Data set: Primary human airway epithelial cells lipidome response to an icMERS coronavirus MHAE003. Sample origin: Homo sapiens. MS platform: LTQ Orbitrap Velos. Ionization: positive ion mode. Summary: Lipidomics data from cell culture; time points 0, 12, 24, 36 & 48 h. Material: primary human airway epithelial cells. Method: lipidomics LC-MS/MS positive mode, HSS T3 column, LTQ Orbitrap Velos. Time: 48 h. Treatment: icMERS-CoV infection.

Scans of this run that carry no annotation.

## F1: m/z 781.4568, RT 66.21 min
340.1199 389
406.6777 157
408.3063 47
694.9521 67
724.9060 26
725.8033 191
763.1205 170
764.4554 999
765.5233 22

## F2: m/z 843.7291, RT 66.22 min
184.0809 999
184.7746 96
549.6300 30
561.7040 26
587.7693 72
589.6268 41
615.7601 27
658.7910 149
681.9015 100
702.9867 23
825.9022 501
826.7207 25

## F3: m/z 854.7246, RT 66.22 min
523.7420 59
551.8083 56
597.7981 61
598.8367 53
612.8539 70
699.8086 999
713.8932 380
742.9530 71
757.0660 42
796.0164 74
812.0187 40
836.0845 52
837.1578 441
838.0845 53

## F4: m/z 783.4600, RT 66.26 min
340.0839 171
341.0417 81
342.1477 175
392.4054 53
393.3829 42
406.4973 62
407.5004 999
723.7665 181
724.7205 119
726.9343 165
728.2067 44
764.8364 227
765.9119 491
766.6985 589

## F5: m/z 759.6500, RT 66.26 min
184.2063 316
185.1983 77
503.5712 94
685.8569 48
686.9094 63
699.8804 114
700.8956 110
701.8851 530
702.7057 53
703.7590 213
723.9209 94
740.9722 221
741.9834 999
742.9597 71

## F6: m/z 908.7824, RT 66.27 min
524.8636 601
525.8387 219
551.7149 484
577.8419 178
579.9225 177
589.7496 356
591.8043 202
617.7734 219
855.9924 279
857.9851 999
874.1033 760
875.0988 197
891.1085 992
892.0040 160

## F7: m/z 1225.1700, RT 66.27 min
525.7643 588
530.9736 291
594.5302 380
638.2631 296
688.9113 460
699.9744 305
887.0615 325
943.0964 604
971.1324 351
987.1442 306
1053.1692 623
1094.7454 487
1165.1591 388
1207.3757 999

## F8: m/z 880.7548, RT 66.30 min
549.6296 351
551.7031 542
573.6524 247
577.6541 303
578.7777 250
579.7402 336
589.6149 368
598.7764 242
739.9675 303
827.9409 290
830.0043 999
845.9579 669
862.1289 316
863.0731 888

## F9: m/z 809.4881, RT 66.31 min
536.5956 199
552.7283 184
625.8859 100
685.0774 145
697.9441 218
711.9332 145
749.3467 97
750.1097 179
750.9390 212
753.9425 808
766.9375 138
774.0322 123
791.0522 424
792.0228 999

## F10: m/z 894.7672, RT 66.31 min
116.9675 42
138.1273 24
184.0731 248
195.0357 112
207.9973 39
370.4038 82
371.4067 60
441.3550 20
524.5750 964
525.5790 999
782.6382 39
790.0053 23
894.7542 112

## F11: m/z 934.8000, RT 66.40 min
549.6675 130
577.7410 646
589.6566 325
615.6768 581
617.7650 232
854.0574 371
855.9364 599
871.9722 486
882.0746 225
884.0311 645
899.9932 684
901.0439 135
916.4147 191
917.0541 999

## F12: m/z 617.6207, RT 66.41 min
253.2527 67
281.3430 92
323.3901 100
351.3741 102
365.4416 144
435.5178 90
491.6531 87
533.6796 82
547.7075 89
559.7748 55
561.7972 109
571.8727 52
581.7866 113
599.7933 999

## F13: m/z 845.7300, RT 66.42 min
184.1205 999
185.0762 258
186.0948 65
491.5617 38
551.7565 91
588.7251 42
589.6779 311
660.8240 208
786.0103 31
787.9160 32
790.0162 32
827.1235 185
828.0490 637
828.9993 54

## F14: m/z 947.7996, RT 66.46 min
577.8453 86
578.8732 52
615.8256 49
845.9720 56
871.2318 56
872.1461 131
884.1454 58
885.1406 82
890.1110 82
891.9680 50
913.0334 54
929.2113 208
930.1055 999
931.1058 63

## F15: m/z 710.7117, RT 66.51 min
437.5224 87
439.5402 691
440.3881 32
495.6606 39
521.6635 999
522.5997 32
549.7008 210
652.8905 312
653.8074 35
654.8301 47
655.8605 39
692.1688 51
692.9257 143
693.8398 289

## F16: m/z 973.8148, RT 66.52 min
603.8416 38
645.8015 40
871.7438 45
879.9999 52
893.0679 53
898.1248 91
911.1021 76
914.1396 67
916.1895 47
940.2839 44
941.1958 68
955.1458 175
956.1372 999
957.2236 92

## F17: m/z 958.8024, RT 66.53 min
575.7694 252
577.7268 161
603.7606 239
613.7178 113
641.6777 185
878.0033 177
895.9662 154
906.0233 247
908.0190 999
924.0239 756
925.1302 113
940.1348 139
941.0902 750
942.0106 118

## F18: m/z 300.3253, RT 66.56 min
98.0610 51
144.9062 98
146.8115 71
170.1731 82
212.7606 117
219.1234 41
245.0242 72
256.1832 38
268.1578 124
283.2497 999

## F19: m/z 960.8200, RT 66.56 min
519.5902 106
603.7584 447
615.6951 807
643.7997 104
783.9019 155
879.9989 395
882.0439 370
898.0012 690
910.0502 129
926.0745 281
927.1638 95
942.3490 143
943.1014 999
944.0608 172

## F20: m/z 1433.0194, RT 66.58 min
568.6235 298
778.8862 244
831.7876 295
844.8943 332
861.8467 253
1021.3912 234
1043.8069 671
1068.2886 321
1095.3796 286
1199.6172 300
1205.1287 299
1320.5092 315
1372.4924 290
1415.6670 999

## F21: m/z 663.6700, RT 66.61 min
551.6122 141
606.9940 43
607.6372 999
608.7494 22
628.0083 24
636.0293 27
645.0665 111
645.9349 263
646.9541 89

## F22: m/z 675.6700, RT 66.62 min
601.9248 25
615.9373 30
617.9148 27
618.8091 79
619.8040 999
620.6675 33
629.9579 75
639.9142 64
645.9484 22
656.8826 184
657.8964 498
658.9589 65

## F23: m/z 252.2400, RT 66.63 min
138.1653 764
140.1850 589
140.8201 32
153.1912 999
154.0186 74
192.2195 27
195.2096 309
195.9368 35
234.2890 49

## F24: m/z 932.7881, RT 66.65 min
549.6763 35
575.7845 37
577.8384 58
597.7770 43
603.7444 237
615.6840 306
783.9218 75
854.1210 40
880.0000 259
882.0269 499
897.9598 999
898.9910 64
914.9987 461
915.9526 47

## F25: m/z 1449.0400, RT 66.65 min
576.7269 577
846.6931 431
847.7625 621
848.7577 580
853.7289 445
854.6691 426
855.7887 748
871.7483 512
872.6711 569
873.7864 868
874.7509 999
875.7731 890
876.8156 608
899.6902 420

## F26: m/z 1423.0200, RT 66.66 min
574.6633 195
575.6390 349
576.7759 151
602.8204 145
821.6876 339
822.7369 169
827.5039 197
847.7854 799
848.7329 558
849.6510 999
850.7354 500
875.7725 302
876.8243 339
1404.3063 203

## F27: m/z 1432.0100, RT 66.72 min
462.6777 243
732.1455 483
752.0198 260
843.8738 569
855.5825 999
856.8396 387
1020.8826 290
1094.2019 778
1148.7355 273
1166.3973 483
1254.2036 269
1292.2477 399
1346.5530 260
1414.2667 447

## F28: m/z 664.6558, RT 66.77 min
548.7568 82
553.6091 53
608.6958 89
609.6187 384
620.8890 70
629.8880 44
630.7907 49
646.9548 337
647.9008 999
648.8273 169

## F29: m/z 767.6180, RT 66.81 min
539.5828 135
636.8387 189
650.9637 97
655.8817 70
693.8879 101
707.8892 79
709.8502 148
710.8761 57
711.8021 514
732.0474 110
738.0900 58
748.9623 287
749.9304 999
750.8373 153

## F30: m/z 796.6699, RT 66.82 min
475.4803 81
655.8012 119
666.0116 65
679.9249 52
709.9196 113
736.8719 57
737.7627 83
738.9772 110
740.8845 138
750.9813 53
751.9537 229
763.8142 147
778.9061 999
779.8977 94

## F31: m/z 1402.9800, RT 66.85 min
634.8412 682
816.2191 848
825.8585 586
969.1144 419
1066.0476 614
1112.2389 642
1131.8137 438
1135.3088 483
1246.6405 604
1353.5211 504
1354.3354 599
1367.7129 653
1371.5144 520
1386.5588 999

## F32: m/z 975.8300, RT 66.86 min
603.8231 98
604.8568 110
605.7301 73
882.2289 72
883.2329 79
895.1708 80
913.2354 126
916.1361 106
917.3256 80
918.2021 90
941.2043 89
957.1567 235
958.1204 999
959.1158 194

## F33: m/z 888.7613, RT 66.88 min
563.6537 67
575.6825 452
577.6855 94
589.6779 744
591.6928 261
601.7466 102
615.7368 119
617.6810 471
774.9403 62
830.9591 63
853.9650 138
870.0486 100
871.1709 407
872.0105 999

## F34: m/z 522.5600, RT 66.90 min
521.9131 117
522.7953 999

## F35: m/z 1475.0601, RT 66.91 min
198.9741 151
265.2547 90
278.9404 999
296.9509 497
575.5013 276
576.5066 263
603.5323 286
604.5350 187
853.4299 92
871.4454 176
872.4536 200
899.4661 140
900.4774 229
1297.6869 141

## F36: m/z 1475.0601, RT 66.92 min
575.7034 201
576.7955 75
603.7726 203
745.7313 61
853.6897 538
854.7496 333
871.7512 838
872.7606 601
881.7704 575
882.7722 350
899.7369 999
900.7678 496
1221.1471 63
1456.4419 64

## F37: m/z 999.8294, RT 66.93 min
591.7086 52
605.9295 78
606.7871 78
924.1140 91
939.3264 61
940.2164 179
941.2250 53
942.0592 112
965.1814 73
967.2129 113
968.1970 136
981.2085 215
982.1327 999
983.1681 96

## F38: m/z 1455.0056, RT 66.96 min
576.6884 259
577.7079 179
603.7618 188
604.8058 254
605.8018 266
849.7803 280
850.7473 716
851.7263 826
852.7144 715
853.7584 233
878.8446 604
879.7523 999
880.7609 952
881.7419 211

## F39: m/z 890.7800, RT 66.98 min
549.6902 237
563.7148 621
575.7689 251
577.6836 434
589.6189 781
590.6653 280
591.6793 999
603.7839 295
617.7111 399
845.8901 625
856.0745 260
872.0829 246
873.0841 714
873.9657 891

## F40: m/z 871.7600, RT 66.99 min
184.1340 999
185.1174 56
549.6887 79
575.7914 57
577.5458 57
589.6719 336
615.7188 446
617.8132 124
643.7792 102
686.8562 107
758.9084 55
812.0350 69
853.1506 157
854.0692 667

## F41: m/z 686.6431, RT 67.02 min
384.4743 49
430.2909 59
431.2471 199
432.5127 45
523.6908 49
575.0303 38
627.8549 74
628.8411 127
630.8743 74
650.9773 41
651.8007 202
667.8995 271
668.8914 999
669.8115 438

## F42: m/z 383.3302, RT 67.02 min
107.1446 298
135.1617 265
149.1968 226
161.1478 416
163.2130 819
171.2205 315
185.1104 308
197.2014 215
257.3017 319
281.3456 242
295.3648 317
322.7217 273
327.1823 999
366.3441 442

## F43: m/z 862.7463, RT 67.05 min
523.6561 136
549.6437 148
563.6245 886
565.6776 173
575.6913 284
577.7419 684
589.6602 490
591.6446 379
617.6861 205
819.8662 189
827.9866 187
844.2189 108
845.1681 301
845.9567 999

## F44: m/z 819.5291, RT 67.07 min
184.2024 125
185.1507 42
322.1283 159
446.6727 27
463.0344 82
463.6559 999
634.8523 176
759.9556 31
761.9680 30
763.0352 34
764.0336 31
801.0892 151
802.0386 181
802.7063 148

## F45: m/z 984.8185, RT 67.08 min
408.4068 103
577.8170 228
601.7625 129
603.7446 230
605.7977 136
629.7328 74
667.7260 99
906.1472 109
932.0624 211
934.0492 999
950.0154 751
951.1051 108
966.2544 202
967.1270 618

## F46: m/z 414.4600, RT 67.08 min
282.3154 249
283.3189 662
284.3258 307
285.3340 284
286.3375 65
300.3258 306
301.3291 861
302.3323 229
369.4292 43
414.4577 999

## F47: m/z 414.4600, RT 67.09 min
172.1470 293
185.2303 303
270.2522 452
287.2657 559
297.6906 179
303.2017 999
357.8757 194
395.4876 584

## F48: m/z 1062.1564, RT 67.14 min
268.2997 108
282.3154 96
296.3308 185
300.3259 21
506.5652 55
520.5810 54
524.5757 974
538.5912 999

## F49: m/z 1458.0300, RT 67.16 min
606.6696 764
850.7720 893
852.8389 792
853.9277 789
862.7422 633
880.1652 625
880.8522 644
881.8577 999
1229.4736 602
1270.9514 583
1345.7600 660
1384.5598 580
1400.4724 550
1440.6953 868

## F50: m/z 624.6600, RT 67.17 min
267.2683 317
268.2716 415
269.2747 135
282.2792 477
296.3275 23
300.2897 999
301.3304 38
323.3307 267
324.3343 505
325.3373 242
356.3877 31
357.3922 41
368.3889 886
606.6116 90

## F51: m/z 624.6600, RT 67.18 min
369.3693 259
568.6987 52
588.8252 48
605.9116 125
606.8218 999
607.8132 88

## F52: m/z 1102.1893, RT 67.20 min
473.4929 62
501.5775 97
515.5801 68
538.9150 125
540.5636 46
541.7119 105
550.8799 881
552.0309 517
552.7808 999
564.8732 72
578.8854 203
986.3745 43
1042.3658 44
1084.2761 150

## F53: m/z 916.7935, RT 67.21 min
577.7459 478
589.7092 387
603.7488 346
615.7309 296
616.7200 195
617.7764 800
643.8804 314
802.9486 854
871.2682 188
872.0122 793
882.0916 437
898.1499 253
899.1315 882
900.0699 999

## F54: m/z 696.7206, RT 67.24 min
339.4158 24
468.6580 495
482.6761 75
496.6643 33
622.8661 26
636.9376 48
640.8104 38
650.9700 52
660.9706 38
661.8514 62
662.9476 49
677.9413 135
678.9468 999
679.8631 70

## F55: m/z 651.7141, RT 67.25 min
231.2714 230
539.7953 54
564.9298 387
581.8092 48
595.7440 56
605.0604 48
605.9426 121
621.9693 75
632.9028 332
633.9062 999
634.9126 275

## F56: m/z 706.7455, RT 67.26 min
95.0856 41
97.1010 33
109.1013 26
111.1165 25
123.1169 26
184.0731 999
185.0768 24
262.2161 21
385.2372 27
398.3991 28
688.6904 42
706.7419 367

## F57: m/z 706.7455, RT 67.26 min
184.0957 148
580.6701 33
594.7437 26
643.9241 30
646.9619 42
648.9454 137
649.8922 31
650.7715 32
660.8932 27
670.9651 53
671.9192 33
687.8486 208
688.8975 999
689.8729 262

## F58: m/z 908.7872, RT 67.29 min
538.8148 803
539.8677 330
551.7138 170
577.7340 483
601.7496 340
617.7662 492
625.7848 381
626.7310 210
717.9198 202
856.1342 327
858.0183 999
874.1113 619
890.1199 302
891.1482 600

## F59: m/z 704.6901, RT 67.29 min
184.1354 53
364.3365 24
365.4500 37
648.8387 24
668.8766 46
686.0795 102
686.9047 999
687.9247 45

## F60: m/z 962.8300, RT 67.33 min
95.0857 999
97.1004 534
100.1123 721
109.1016 917
204.7670 420
339.2902 401
361.2334 546
598.8182 396
605.5610 605
628.3991 444
643.5221 531
679.4929 673
706.3030 441
869.9052 415
